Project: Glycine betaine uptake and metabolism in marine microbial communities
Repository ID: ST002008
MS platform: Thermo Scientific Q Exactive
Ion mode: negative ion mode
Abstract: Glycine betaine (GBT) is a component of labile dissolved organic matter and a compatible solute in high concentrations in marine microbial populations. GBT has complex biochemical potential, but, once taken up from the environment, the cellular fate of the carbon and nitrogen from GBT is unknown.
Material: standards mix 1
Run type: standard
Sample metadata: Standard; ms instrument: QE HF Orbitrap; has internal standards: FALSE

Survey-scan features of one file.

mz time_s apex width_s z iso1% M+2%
111.019 1055 3.3e5 13 - - -
67.029 1055 2.9e5 13 - - -
202.073 1055 2.9e5 16 - - -
152.046 1055 2.8e5 9 - - -
166.061 1055 2.8e5 9 - - -
96.056 1055 2.6e5 15 - - -
144.056 1055 2.6e5 27 - - -
137.035 1055 2.5e5 15 - - -
173.083 1055 2.4e5 17 - - -
84.019 1055 2.1e5 9 - - -
139.050 1055 2.0e5 15 - - -
123.019 1055 1.8e5 16 - - -
191.057 1055 1.6e5 11 - - -
98.035 1055 1.5e5 11 - - -
150.030 1055 1.5e5 17 - - -
255.100 1055 1.3e5 9 - - -
137.046 1055 1.2e5 7 - - -
206.952 1055 1.2e5 20 - - -
190.974 1055 1.1e5 10 - - -
174.078 1055 1.0e5 8 - - -
86.024 1056 4.5e5 20 - - -
99.019 1056 3.9e5 14 - - -
125.035 1056 3.4e5 13 - - -
96.008 1056 2.1e5 11 - - -
140.046 1056 2.0e5 12 - - -
94.004 1056 1.9e5 11 - - -
94.029 1056 1.8e5 10 - - -
120.019 1056 1.4e5 10 - - -
76.003 1058 3.0e5 13 - - -
69.008 1058 2.9e5 14 - - -
113.035 1058 1.8e5 11 - - -
76.969 1058 1.4e5 15 - - -
92.032 1058 9.7e4 16 - - -
110.024 1058 9.4e4 12 - - -
76.987 1059 3.8e5 14 - - -
61.027 1059 2.9e5 21 - - -
127.050 1059 2.0e5 9 - - -
72.992 1059 1.5e5 17 - - -
265.910 1060 1.7e5 12 - - -
214.081 1061 1.7e5 34 - - -
213.073 1061 1.6e5 25 - - -
256.947 1062 1.7e5 10 - - -
151.050 1062 1.3e5 12 - - -
304.921 1062 1.1e5 13 - - -
165.019 1063 1.3e5 13 - - -
90.009 1063 8.2e5 4 - - -
121.051 1063 8.0e5 16 - - -
118.040 1063 7.4e5 5 - - -
93.008 1063 5.5e5 4 - - -
119.024 1063 2.9e5 23 - - -
146.035 1063 2.7e5 22 - - -
73.028 1063 2.4e5 134 - - -
135.030 1063 2.2e5 27 - - -
133.059 1063 1.7e5 8 - - -
141.000 1063 9.4e4 6 - - -
157.011 1065 1.2e5 12 - - -
101.034 1065 1.0e5 14 - - -
272.924 1067 1.3e5 9 - - -
227.858 1068 2.2e5 20 - - -
188.954 1069 8.1e4 8 - - -
90.009 1070 5.2e5 7 - - -
89.013 1070 2.1e5 8 - - -
205.159 1071 1.8e5 144 - - -
112.998 1071 1.5e5 45 - - -
61.027 1072 2.4e5 12 - - -
166.054 1072 1.1e5 17 - - -
60.870 1073 7.1e5 45 - - -
63.999 1073 1.5e5 22 - - -
123.901 1074 1.1e5 19 - - -
61.016 1076 7.6e5 10 - - -
177.077 1076 4.2e5 8 - - -
161.046 1076 3.5e5 7 - - -
133.040 1076 2.4e5 5 - - -
123.019 1076 2.0e5 5 - - -
108.056 1076 1.8e5 9 - - -
96.969 1076 1.5e5 29 - - -
256.947 1076 1.4e5 8 - - -
188.057 1076 1.3e5 12 - - -
147.030 1076 1.2e5 15 - - -
191.093 1076 1.2e5 11 - - -
105.935 1077 1.2e5 22 - - -
69.008 1078 2.2e5 13 - - -
138.019 1078 1.1e5 25 - - -
137.046 1078 1.0e5 10 - - -
76.003 1079 2.1e5 9 - - -
210.078 1080 1.2e5 7 - - -
100.003 1080 9.7e4 12 - - -
560.876 1080 1.2e5 9 - - -
61.027 1081 2.8e5 10 - - -
133.059 1082 1.3e5 10 - - -
134.035 1083 8.8e5 6 - - -
82.029 1083 8.8e5 6 - - -
108.019 1083 5.0e5 5 - - -
98.024 1083 4.8e5 14 - - -
125.035 1083 4.2e5 8 - - -
140.046 1083 2.5e5 11 - - -
76.987 1083 2.5e5 9 - - -
113.035 1083 2.2e5 10 - - -
96.056 1083 1.7e5 13 - - -
164.082 1083 1.6e5 25 - - -
